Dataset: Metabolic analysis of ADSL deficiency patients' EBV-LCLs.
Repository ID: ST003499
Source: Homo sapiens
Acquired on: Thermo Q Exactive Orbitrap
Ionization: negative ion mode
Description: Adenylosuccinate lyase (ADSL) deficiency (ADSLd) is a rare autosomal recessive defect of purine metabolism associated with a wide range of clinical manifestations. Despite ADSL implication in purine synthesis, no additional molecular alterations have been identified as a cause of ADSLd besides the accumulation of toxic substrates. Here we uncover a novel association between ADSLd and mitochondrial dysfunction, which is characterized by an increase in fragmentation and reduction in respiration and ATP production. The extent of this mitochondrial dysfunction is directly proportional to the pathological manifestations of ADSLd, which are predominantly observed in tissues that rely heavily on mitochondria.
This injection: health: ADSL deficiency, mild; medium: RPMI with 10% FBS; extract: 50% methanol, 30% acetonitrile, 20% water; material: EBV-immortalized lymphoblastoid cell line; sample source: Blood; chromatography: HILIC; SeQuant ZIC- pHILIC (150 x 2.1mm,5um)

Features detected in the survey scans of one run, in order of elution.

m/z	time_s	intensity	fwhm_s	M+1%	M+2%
283.155	406	5.1e4	10	-	-
228.046	406	5.0e4	26	-	-
287.912	407	2.6e5	23	-	-
212.929	407	2.0e5	24	-	-
268.902	407	1.7e5	39	-	-
289.909	407	1.1e5	21	-	-
386.716	407	1.1e5	24	-	-
270.899	407	1.1e5	15	-	-
233.924	407	7.5e4	25	-	-
181.087	407	5.1e4	15	-	-
269.140	407	4.9e4	14	-	-
233.103	407	4.9e4	21	-	-
87.009	409	3.7e5	243	-	-
142.051	409	2.6e5	95	-	-
364.890	409	2.1e5	16	-	-
139.015	409	1.0e5	16	-	-
96.960	409	9.5e4	30	-	-
197.093	409	9.3e4	18	-	-
312.909	409	6.2e4	9	-	-
198.023	409	6.2e4	29	-	-
346.879	409	6.2e4	9	-	-
310.902	409	5.8e4	16	-	-
181.062	409	4.9e4	35	-	-
241.072	409	4.7e4	29	-	-
74.962	410	4.0e5	31	-	-
238.049	410	8.6e4	39	-	-
245.044	410	8.4e4	34	-	-
88.004	410	7.6e4	72	-	-
290.906	410	6.0e4	11	-	-
112.999	410	5.2e4	40	-	-
366.887	411	9.5e4	26	-	-
203.056	411	5.9e4	16	-	-
118.952	412	1.8e5	40	-	-
124.040	412	1.2e5	140	-	-
219.164	412	9.8e4	18	-	-
411.090	412	7.7e4	10	-	-
138.890	412	6.1e4	9	-	-
156.030	412	4.8e4	14	-	-
176.826	414	3.1e5	33	-	-
197.808	414	1.7e5	6	-	-
160.842	414	9.0e4	5	-	-
154.037	414	8.5e4	36	-	-
199.805	414	7.8e4	8	-	-
212.786	414	6.8e4	10	-	-
269.249	414	4.9e4	16	-	-
198.892	415	1.3e5	6	-	-
158.944	415	7.8e4	10	-	-
238.885	415	6.4e4	6	-	-
175.826	415	6.0e4	10	-	-
173.829	416	6.2e5	15	-	-
180.926	416	1.5e5	11	-	-
214.783	416	1.0e5	9	-	-
216.781	416	9.3e4	10	-	-
224.013	416	9.1e4	10	-	-
182.923	416	7.9e4	8	-	-
282.085	416	5.6e4	11	-	-
115.040	418	5.7e5	77	-	-
213.784	418	1.3e5	9	-	-
246.898	418	1.2e5	9	-	-
215.782	418	9.0e4	9	-	-
286.891	418	7.6e4	10	-	-
211.786	418	6.7e4	6	-	-
164.072	418	5.5e4	9	-	-
352.863	418	4.9e4	5	-	-
267.160	418	4.8e4	14	-	-
102.056	419	6.1e5	41	-	-
73.030	419	4.7e5	44	-	-
116.929	419	2.8e5	8	-	-
96.009	419	2.6e5	70	-	-
219.186	419	1.1e5	11	-	-
244.171	419	4.8e4	19	-	-
168.078	420	6.6e4	23	-	-
98.025	421	4.0e5	80	-	-
125.900	421	2.9e5	9	-	-
85.004	421	1.5e5	357	-	-
219.140	421	5.0e4	48	-	-
73.030	423	4.7e5	11	-	-
156.078	423	5.0e4	18	-	-
102.056	424	6.4e5	15	-	-
111.020	424	6.2e5	28	4	-
219.186	425	1.2e5	13	-	-
196.098	425	8.7e4	114	-	-
128.072	425	7.8e4	29	-	-
183.139	426	4.8e4	37	-	-
95.980	428	4.4e5	55	-	-
116.929	428	3.8e5	13	-	-
76.970	428	3.1e5	8	-	-
139.985	428	9.0e4	20	-	-
225.796	428	7.2e4	30	-	-
194.940	428	6.8e4	21	-	-
94.993	428	5.2e4	19	-	-
243.062	429	8.2e4	16	-	-
223.798	430	1.4e5	29	-	-
221.801	430	1.0e5	30	-	-
152.072	430	8.8e4	139	-	-
259.986	430	6.1e4	19	-	-
125.900	431	4.3e5	21	-	-
114.936	431	1.0e5	10	-	-
187.109	431	8.1e4	21	-	-
181.029	431	5.5e4	19	-	-
127.897	433	1.8e5	118	-	-
119.035	433	1.7e5	33	-	-
80.012	434	3.5e5	30	-	-
96.977	434	3.1e5	28	-	-
202.049	434	3.0e5	21	13	-
71.014	434	2.1e5	16	-	-
153.017	434	7.5e4	21	-	-
209.067	434	4.8e4	14	-	-
113.025	435	3.9e5	30	-	-
143.035	435	2.2e5	88	-	-
242.042	435	1.5e5	21	-	-
308.013	435	1.3e5	19	-	-
348.006	435	8.5e4	20	-	-
121.041	436	6.0e4	108	-	-
360.131	438	3.0e5	16	-	-
203.093	438	6.8e4	51	-	-
125.024	438	6.4e4	42	-	-
219.208	438	6.2e4	53	-	-
239.093	438	5.4e4	15	-	-
94.990	438	5.0e4	99	-	-
349.162	439	1.7e5	24	-	-
417.189	439	1.5e5	24	23	-
114.936	439	1.0e5	23	-	-
100.004	439	7.9e4	124	-	-
413.978	439	6.5e4	21	-	-
102.056	440	6.5e5	9	-	-
315.094	440	1.0e5	21	-	-
261.984	440	5.9e4	15	-	-
121.070	440	4.8e4	20	-	-
109.041	441	5.1e4	42	-	-
85.030	443	4.4e5	178	-	-
162.023	443	5.0e4	14	-	-
219.164	444	1.1e5	123	-	-
116.935	444	5.7e4	47	-	-
125.900	445	3.8e5	30	-	-
143.071	445	2.6e5	265	-	-
212.835	445	2.1e5	112	-	-
211.001	446	2.5e5	19	-	-
219.186	446	1.1e5	49	-	-
111.009	446	5.7e4	8	-	-
167.071	446	5.0e4	77	-	-
129.092	448	6.9e5	5	-	-
93.010	448	2.3e5	99	-	-
227.079	448	9.7e4	16	-	-
72.009	448	6.4e4	40	-	-
298.047	448	5.8e4	51	-	-
173.118	448	5.1e4	52	-	-
208.098	449	6.0e4	125	-	-
166.040	449	5.4e4	66	-	-
101.024	450	6.0e5	58	5	-
246.981	450	6.4e4	22	-	-
102.056	452	6.8e5	10	-	-
76.970	452	3.6e5	27	-	-
154.087	452	2.1e5	125	-	-
83.014	452	6.4e4	46	-	-
206.103	452	5.7e4	29	-	-
222.098	454	4.9e5	22	8	-
166.013	455	7.7e4	18	-	-
165.005	455	6.8e4	23	-	-
141.017	455	5.4e4	25	-	-
179.019	455	5.0e4	15	-	-
252.169	455	4.9e4	47	-	-
149.024	457	4.8e4	96	-	-
157.037	458	5.9e5	19	-	-
214.833	459	2.1e5	112	-	-
130.931	459	1.2e5	123	-	-
97.004	459	8.0e4	18	-	-
149.046	460	1.1e5	27	-	-
277.087	462	5.7e4	24	-	-
219.143	463	5.5e4	19	-	-
129.092	464	6.9e5	25	-	-
253.093	466	1.0e5	19	-	-
140.035	466	7.0e4	101	-	-
202.072	466	5.4e4	14	-	-
80.917	467	2.8e5	63	-	-
241.072	467	5.1e4	44	-	-
115.040	468	4.7e5	13	-	-
184.968	468	2.8e5	131	-	-
76.970	469	3.2e5	11	-	-
80.012	471	3.7e5	18	-	-
166.044	471	1.2e5	32	-	-
132.929	471	5.6e4	90	-	-
136.040	471	5.1e4	47	-	-
155.035	472	5.5e4	98	-	-
233.103	473	4.7e4	24	-	-
96.978	476	3.4e5	34	-	-
282.252	476	7.0e4	127	-	-
444.199	476	4.7e4	90	-	-
85.030	477	4.1e5	41	-	-
195.906	477	1.2e5	103	-	-
139.976	477	6.0e4	119	-	-
309.996	478	5.2e4	15	-	-
129.092	479	7.0e5	18	-	-
125.900	479	3.3e5	28	-	-
249.171	479	9.1e4	119	-	-
216.831	479	8.7e4	86	-	-
204.031	479	8.0e4	19	-	-
248.021	479	5.1e4	15	-	-
76.970	481	3.4e5	6	-	-
166.034	481	6.5e4	19	-	-
